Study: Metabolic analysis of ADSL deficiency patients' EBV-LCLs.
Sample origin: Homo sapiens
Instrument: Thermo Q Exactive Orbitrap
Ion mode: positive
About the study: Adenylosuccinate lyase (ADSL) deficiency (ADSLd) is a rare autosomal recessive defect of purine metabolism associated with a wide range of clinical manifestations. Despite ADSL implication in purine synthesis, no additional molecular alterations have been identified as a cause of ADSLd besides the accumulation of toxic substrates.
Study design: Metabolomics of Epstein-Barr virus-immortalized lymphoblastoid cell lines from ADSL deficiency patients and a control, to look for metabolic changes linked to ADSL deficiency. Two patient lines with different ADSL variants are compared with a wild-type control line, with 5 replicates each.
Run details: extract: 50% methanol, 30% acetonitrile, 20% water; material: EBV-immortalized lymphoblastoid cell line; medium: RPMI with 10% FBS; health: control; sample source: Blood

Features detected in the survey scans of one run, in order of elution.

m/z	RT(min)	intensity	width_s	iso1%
220.082	10.59	8.3e5	9	-
101.060	10.59	7.8e5	10	-
122.081	10.59	7.3e5	44	-
233.915	10.59	4.7e5	25	-
235.913	10.59	4.0e5	25	-
329.174	10.59	3.9e5	9	-
98.984	10.59	3.6e5	23	-
261.121	10.59	3.3e5	10	-
295.096	10.59	2.5e5	10	-
256.165	10.59	2.1e5	16	-
249.134	10.59	2.1e5	16	-
308.145	10.59	2.1e5	14	-
476.306	10.59	1.6e5	35	-
278.125	10.59	1.5e5	14	-
242.063	10.59	1.5e5	6	-
212.177	10.59	1.4e5	10	-
170.129	10.59	1.4e5	5	-
95.024	10.59	1.2e5	19	-
214.099	10.62	8.4e5	34	-
212.106	10.62	7.8e5	24	-
100.076	10.62	7.6e5	21	-
241.154	10.62	6.0e5	48	-
212.128	10.62	5.6e5	10	-
132.102	10.62	5.0e5	75	-
270.148	10.62	4.8e5	10	-
117.066	10.62	3.9e5	11	-
212.064	10.62	3.7e5	25	-
212.080	10.62	3.3e5	20	-
103.955	10.62	3.3e5	20	-
127.050	10.62	3.0e5	25	-
235.634	10.62	2.6e5	6	-
188.092	10.62	2.4e5	11	-
138.055	10.62	2.3e5	33	-
187.108	10.62	2.2e5	18	-
212.060	10.62	2.1e5	20	-
111.067	10.62	2.0e5	19	-
212.011	10.62	2.0e5	23	-
245.150	10.62	2.0e5	10	-
253.180	10.62	1.9e5	9	-
175.108	10.62	1.9e5	5	-
174.113	10.62	1.6e5	9	-
216.123	10.62	1.6e5	15	-
246.133	10.62	1.6e5	26	-
123.092	10.62	1.5e5	20	-
332.005	10.62	1.4e5	18	-
183.102	10.62	1.3e5	6	-
190.050	10.62	1.2e5	23	-
228.269	10.62	1.2e5	11	-
168.069	10.62	1.2e5	13	-
156.102	10.62	1.1e5	19	-
352.055	10.64	9.0e5	14	-
541.162	10.64	6.5e5	10	14
233.059	10.64	5.9e5	10	-
615.175	10.64	4.2e5	9	-
191.111	10.64	3.3e5	44	-
205.143	10.64	2.9e5	54	-
162.022	10.64	2.8e5	9	-
247.094	10.64	2.4e5	10	-
245.059	10.64	2.4e5	8	-
212.112	10.64	2.4e5	25	-
77.022	10.64	2.2e5	10	-
76.021	10.64	2.1e5	9	-
306.076	10.64	2.1e5	15	-
202.107	10.64	1.6e5	14	-
346.047	10.66	5.9e5	13	-
637.157	10.66	4.7e5	10	-
88.039	10.66	2.7e5	11	-
76.020	10.66	1.7e5	9	-
111.044	10.66	1.2e5	21	-
194.080	10.66	1.2e5	20	-
369.005	10.66	1.0e5	9	-
499.109	10.66	1.0e5	7	-
308.072	10.68	7.8e5	11	-
308.076	10.68	6.3e5	8	-
130.045	10.68	6.0e5	6	-
215.094	10.68	3.9e5	34	-
85.028	10.68	2.6e5	10	-
215.103	10.68	2.2e5	34	-
308.036	10.68	2.1e5	11	-
307.944	10.68	1.9e5	8	-
446.186	10.68	1.1e5	10	-
130.009	10.68	1.1e5	14	-
88.076	10.70	1.1e6	21	-
130.034	10.70	3.0e5	5	-
176.092	10.70	2.8e5	21	-
142.086	10.70	2.3e5	21	-
493.091	10.70	9.9e4	11	-
131.034	10.72	1.0e6	11	-
252.108	10.72	8.0e5	11	-
213.094	10.72	5.7e5	33	-
172.061	10.72	5.6e5	12	-
158.154	10.72	2.7e5	43	-
189.087	10.74	7.1e5	12	-
686.098	10.74	5.8e5	14	-
295.114	10.74	2.9e5	8	-
226.038	10.74	2.2e5	10	-
480.114	10.74	1.3e5	6	-
73.790	10.74	1.2e5	15	-
542.068	10.76	5.0e5	11	26
339.077	10.76	4.0e5	13	-
175.071	10.76	3.2e5	10	-
196.080	10.76	3.2e5	43	-
212.124	10.76	3.1e5	10	-
80.049	10.76	2.8e5	11	-
212.068	10.76	2.3e5	7	-
170.081	10.76	2.0e5	24	-
125.107	10.76	2.0e5	20	-
107.060	10.76	1.5e5	5	-
73.789	10.76	1.0e5	15	-
212.087	10.78	9.5e5	29	-
190.071	10.78	5.8e5	11	-
212.081	10.78	3.6e5	16	-
200.165	10.78	3.2e5	20	-
428.037	10.78	3.0e5	15	-
268.061	10.78	2.5e5	12	-
212.180	10.78	2.4e5	25	-
227.034	10.78	2.4e5	9	-
317.095	10.78	2.3e5	10	-
151.068	10.78	2.2e5	9	-
130.090	10.78	2.0e5	11	-
386.192	10.78	1.9e5	11	-
391.284	10.78	1.7e5	20	-
170.042	10.80	5.6e5	13	-
195.088	10.80	4.7e5	48	-
148.086	10.80	2.1e5	13	-
212.053	10.80	2.0e5	13	-
228.123	10.80	1.9e5	26	-
203.114	10.80	1.6e5	9	-
361.059	10.82	5.1e5	9	-
423.183	10.82	4.6e5	10	-
244.166	10.82	4.1e5	10	-
344.066	10.82	3.6e5	9	-
329.149	10.82	2.7e5	9	-
120.066	10.82	2.5e5	38	-
173.092	10.82	1.8e5	15	-
136.589	10.82	1.6e5	6	-
149.117	10.82	1.5e5	31	-
238.045	10.84	7.2e5	9	-
427.152	10.84	3.5e5	9	-
240.142	10.84	2.8e5	25	-
383.041	10.84	2.6e5	8	-
382.200	10.84	2.5e5	10	-
252.049	10.84	1.9e5	13	-
298.097	10.84	1.5e5	29	-
401.195	10.84	1.4e5	21	-
170.129	10.84	1.1e5	9	-
227.114	10.87	8.4e5	10	-
272.172	10.87	4.6e5	14	-
112.051	10.87	4.2e5	11	-
251.000	10.87	4.0e5	45	-
137.065	10.87	2.6e5	6	-
198.053	10.87	2.5e5	9	-
364.121	10.87	2.0e5	19	-
260.027	10.87	1.9e5	8	-
212.075	10.87	1.7e5	6	-
88.112	10.87	1.6e5	11	-
193.134	10.87	1.6e5	16	-
350.327	10.87	1.3e5	10	-
89.071	10.87	1.3e5	9	-
156.138	10.87	1.2e5	11	-
399.145	10.87	1.2e5	9	-
174.087	10.87	1.1e5	14	-
183.102	10.87	1.1e5	10	-
185.092	10.87	1.0e5	14	-
231.134	10.87	9.9e4	13	-
123.092	10.87	9.8e4	18	-
107.070	10.87	9.7e4	15	-
140.070	10.87	9.7e4	13	-
210.170	10.87	9.5e4	13	-
141.066	10.87	9.5e4	15	-
208.128	10.87	9.3e4	10	-
280.165	10.87	9.2e4	11	-
232.040	10.87	9.2e4	8	-
172.133	10.87	9.1e4	11	-
218.102	10.87	9.1e4	11	-
169.097	10.87	8.8e4	11	-
106.075	10.87	8.1e4	5	-
252.144	10.89	5.2e5	50	-
261.121	10.89	3.2e5	14	-
214.006	10.89	2.6e5	6	-
449.133	10.89	2.3e5	6	-
193.095	10.89	2.2e5	9	-
276.196	10.89	2.2e5	10	-
426.048	10.89	2.0e5	10	-
245.150	10.89	1.8e5	15	-
146.081	10.89	1.8e5	11	-
637.134	10.89	1.3e5	6	-
380.337	10.89	1.3e5	10	-
151.032	10.89	1.2e5	10	-
130.123	10.89	1.2e5	11	-
408.368	10.89	1.1e5	11	-
203.103	10.89	1.1e5	13	-
134.081	10.89	1.0e5	11	-
177.055	10.89	9.9e4	10	-
110.060	10.89	9.9e4	11	-
225.123	10.89	9.2e4	11	-
251.175	10.89	9.2e4	7	-
251.164	10.89	8.9e4	9	-
226.107	10.89	8.3e4	13	-
252.997	10.91	2.6e5	51	-
